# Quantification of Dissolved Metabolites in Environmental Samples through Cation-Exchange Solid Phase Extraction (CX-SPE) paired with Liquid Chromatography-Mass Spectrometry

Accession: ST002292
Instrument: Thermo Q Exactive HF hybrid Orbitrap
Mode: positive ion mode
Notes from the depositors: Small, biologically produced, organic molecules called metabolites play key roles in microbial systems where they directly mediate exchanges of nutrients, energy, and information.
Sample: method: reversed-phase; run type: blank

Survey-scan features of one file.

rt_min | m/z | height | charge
0.76 | 151.039 | 9.2e4 | -
0.76 | 165.988 | 2.8e5 | -
0.76 | 177.033 | 1.6e5 | -
0.76 | 171.035 | 1.6e5 | -
0.76 | 180.380 | 1.6e5 | -
0.76 | 181.646 | 1.5e5 | -
0.76 | 249.054 | 1.5e5 | -
0.76 | 125.071 | 1.4e5 | -
0.76 | 139.112 | 1.3e5 | -
0.76 | 115.087 | 1.3e5 | -
0.76 | 217.572 | 1.2e5 | -
0.76 | 189.123 | 1.1e5 | -
0.76 | 348.180 | 1.1e5 | -
0.76 | 352.027 | 1.0e5 | -
0.76 | 200.092 | 9.9e4 | -
0.76 | 160.061 | 9.0e4 | -
0.76 | 113.108 | 8.6e4 | -
0.76 | 218.102 | 7.8e4 | -
0.76 | 140.951 | 7.8e4 | -
0.77 | 274.038 | 3.7e5 | -
0.77 | 140.071 | 1.1e5 | -
0.77 | 157.047 | 1.0e5 | -
0.77 | 141.091 | 9.7e4 | -
0.77 | 186.019 | 8.5e4 | -
0.77 | 163.039 | 8.0e4 | -
0.77 | 353.012 | 7.8e4 | -
0.77 | 95.061 | 7.8e4 | -
0.77 | 126.972 | 4.8e5 | -
0.77 | 122.019 | 4.5e5 | -
0.77 | 148.019 | 4.4e5 | -
0.77 | 113.071 | 4.3e5 | -
0.77 | 102.013 | 3.9e5 | -
0.77 | 172.956 | 3.3e5 | -
0.77 | 185.042 | 2.6e5 | -
0.77 | 196.048 | 2.3e5 | -
0.77 | 356.059 | 1.9e5 | -
0.77 | 219.029 | 1.5e5 | -
0.77 | 210.019 | 1.5e5 | -
0.77 | 192.976 | 1.4e5 | -
0.77 | 317.189 | 1.2e5 | -
0.77 | 167.963 | 1.1e5 | -
0.77 | 174.954 | 9.5e4 | -
0.77 | 256.027 | 9.5e4 | -
0.77 | 316.053 | 9.4e4 | -
0.77 | 105.104 | 9.2e4 | -
0.77 | 142.034 | 8.8e4 | -
0.77 | 174.007 | 8.7e4 | -
0.77 | 223.015 | 7.9e4 | -
0.78 | 123.041 | 4.0e5 | -
0.78 | 146.081 | 3.2e5 | -
0.78 | 161.012 | 1.8e5 | -
0.78 | 115.964 | 1.7e5 | -
0.78 | 110.522 | 1.6e5 | -
0.78 | 193.989 | 1.3e5 | -
0.78 | 199.029 | 1.3e5 | -
0.78 | 176.128 | 1.3e5 | -
0.78 | 131.930 | 1.2e5 | -
0.78 | 125.002 | 9.9e4 | -
0.78 | 144.992 | 9.1e4 | -
0.78 | 198.001 | 7.6e4 | -
0.79 | 136.994 | 1.6e5 | -
0.79 | 173.063 | 1.5e5 | -
0.79 | 179.064 | 1.1e5 | -
0.79 | 239.041 | 1.0e5 | -
0.79 | 180.073 | 1.0e5 | -
0.79 | 94.046 | 9.4e4 | -
0.79 | 193.029 | 9.4e4 | -
0.79 | 171.006 | 9.2e4 | -
0.79 | 175.017 | 9.2e4 | -
0.79 | 187.003 | 8.9e4 | -
0.79 | 91.028 | 8.7e4 | -
0.79 | 179.023 | 8.2e4 | -
0.79 | 189.980 | 8.1e4 | -
0.79 | 195.027 | 8.1e4 | -
0.79 | 105.021 | 7.7e4 | -
0.79 | 130.967 | 2.2e5 | -
0.79 | 135.044 | 1.5e5 | -
0.79 | 162.007 | 1.5e5 | -
0.79 | 99.014 | 1.3e5 | -
0.79 | 139.075 | 1.2e5 | -
0.79 | 174.087 | 1.1e5 | -
0.79 | 116.972 | 8.3e4 | -
0.79 | 148.112 | 7.7e4 | -
0.80 | 185.023 | 2.5e5 | -
0.80 | 111.969 | 1.9e5 | -
0.80 | 155.994 | 9.5e4 | -
0.80 | 194.975 | 8.7e4 | -
0.80 | 164.067 | 7.8e4 | -
0.80 | 141.066 | 3.8e5 | -
0.80 | 112.076 | 2.0e5 | -
0.80 | 123.056 | 1.3e5 | -
0.80 | 409.013 | 9.5e4 | -
0.80 | 103.087 | 8.7e4 | -
0.81 | 176.001 | 3.5e5 | -
0.81 | 166.086 | 3.4e5 | -
0.81 | 705.104 | 2.8e5 | 1
0.81 | 336.033 | 1.3e5 | -
0.81 | 245.018 | 1.1e5 | -
0.81 | 195.968 | 1.0e5 | -
0.81 | 100.040 | 4.3e5 | -
0.81 | 432.029 | 3.7e5 | 1
0.81 | 102.536 | 2.2e5 | -
0.81 | 224.504 | 1.9e5 | -
0.81 | 139.982 | 1.5e5 | -
0.81 | 109.023 | 1.4e5 | -
0.81 | 204.087 | 9.0e4 | -
0.81 | 406.975 | 8.8e4 | -
0.81 | 473.005 | 8.5e4 | -
0.81 | 323.059 | 7.8e4 | -
0.82 | 171.993 | 3.6e5 | -
0.82 | 130.050 | 1.8e5 | -
0.82 | 110.522 | 1.7e5 | -
0.82 | 160.006 | 9.9e4 | -
0.82 | 217.020 | 8.7e4 | -
0.82 | 158.118 | 3.5e5 | -
0.82 | 270.170 | 3.4e5 | 1
0.82 | 339.069 | 1.9e5 | -
0.82 | 208.039 | 1.8e5 | -
0.82 | 284.149 | 1.6e5 | -
0.82 | 152.995 | 1.3e5 | -
0.82 | 137.988 | 1.1e5 | -
0.82 | 437.008 | 9.1e4 | -
0.83 | 96.045 | 5.3e5 | -
0.83 | 169.977 | 1.5e5 | -
0.83 | 218.984 | 1.4e5 | -
0.83 | 174.149 | 1.1e5 | -
0.83 | 226.025 | 9.0e4 | -
0.83 | 214.906 | 8.6e4 | -
0.83 | 128.951 | 4.1e5 | -
0.83 | 148.977 | 2.9e5 | -
0.83 | 136.062 | 9.5e4 | -
0.84 | 176.972 | 2.9e5 | -
0.84 | 122.547 | 1.9e5 | -
0.84 | 168.016 | 1.6e5 | -
0.84 | 322.017 | 1.1e5 | -
0.84 | 363.044 | 1.0e5 | -
0.84 | 199.988 | 4.2e5 | -
0.84 | 202.017 | 3.4e5 | -
0.84 | 111.021 | 2.4e5 | -
0.84 | 260.001 | 1.3e5 | -
0.84 | 185.559 | 8.6e4 | -
0.84 | 111.985 | 8.4e4 | -
0.85 | 218.175 | 3.1e5 | -
0.85 | 354.033 | 8.9e4 | -
0.85 | 104.031 | 7.9e4 | -
0.85 | 97.515 | 7.7e4 | -
0.86 | 218.975 | 3.7e5 | -
0.86 | 110.522 | 1.4e5 | -
0.86 | 114.972 | 1.3e5 | -
0.86 | 99.081 | 1.2e5 | -
0.86 | 234.947 | 9.3e4 | -
0.86 | 180.990 | 8.4e4 | -
0.86 | 114.965 | 8.4e4 | -
0.86 | 168.565 | 8.2e4 | -
0.86 | 111.056 | 3.8e5 | -
0.86 | 129.052 | 3.6e5 | -
0.86 | 124.097 | 1.3e5 | -
0.86 | 191.023 | 1.1e5 | -
0.87 | 186.956 | 3.7e5 | -
0.87 | 215.087 | 3.0e5 | -
0.87 | 107.071 | 1.5e5 | -
0.87 | 273.127 | 1.2e5 | -
0.87 | 184.540 | 1.2e5 | -
0.87 | 118.050 | 9.2e4 | -
0.87 | 235.100 | 3.9e5 | 1
0.87 | 160.097 | 3.7e5 | -
0.87 | 195.959 | 1.8e5 | -
0.87 | 200.972 | 1.4e5 | -
0.87 | 223.097 | 1.4e5 | -
0.87 | 236.985 | 1.3e5 | -
0.87 | 149.940 | 1.1e5 | -
0.87 | 255.944 | 1.1e5 | -
0.88 | 310.978 | 1.5e5 | -
0.88 | 313.017 | 9.6e4 | -
0.89 | 295.006 | 4.2e5 | -
0.89 | 180.087 | 2.0e5 | -
0.89 | 90.948 | 1.9e5 | -
0.89 | 271.990 | 1.9e5 | -
0.89 | 255.044 | 1.6e5 | -
0.89 | 290.001 | 1.1e5 | -
0.89 | 156.040 | 7.9e4 | -
0.89 | 299.985 | 7.9e4 | -
0.89 | 134.118 | 4.8e5 | -
0.89 | 143.118 | 2.5e5 | -
0.89 | 102.055 | 2.0e5 | -
0.89 | 246.116 | 1.6e5 | -
0.89 | 169.032 | 1.3e5 | -
0.89 | 97.008 | 9.8e4 | -
0.89 | 220.100 | 9.6e4 | -
0.89 | 204.159 | 7.7e4 | -
0.90 | 184.533 | 4.7e5 | -
0.90 | 219.047 | 4.4e5 | 1
0.90 | 175.528 | 3.9e5 | -
0.90 | 127.087 | 3.5e5 | -
0.90 | 125.079 | 3.1e5 | -
0.90 | 203.074 | 3.1e5 | -
0.90 | 157.097 | 3.0e5 | -
0.90 | 286.165 | 2.7e5 | -
0.90 | 263.095 | 2.6e5 | -
0.90 | 298.006 | 2.4e5 | -
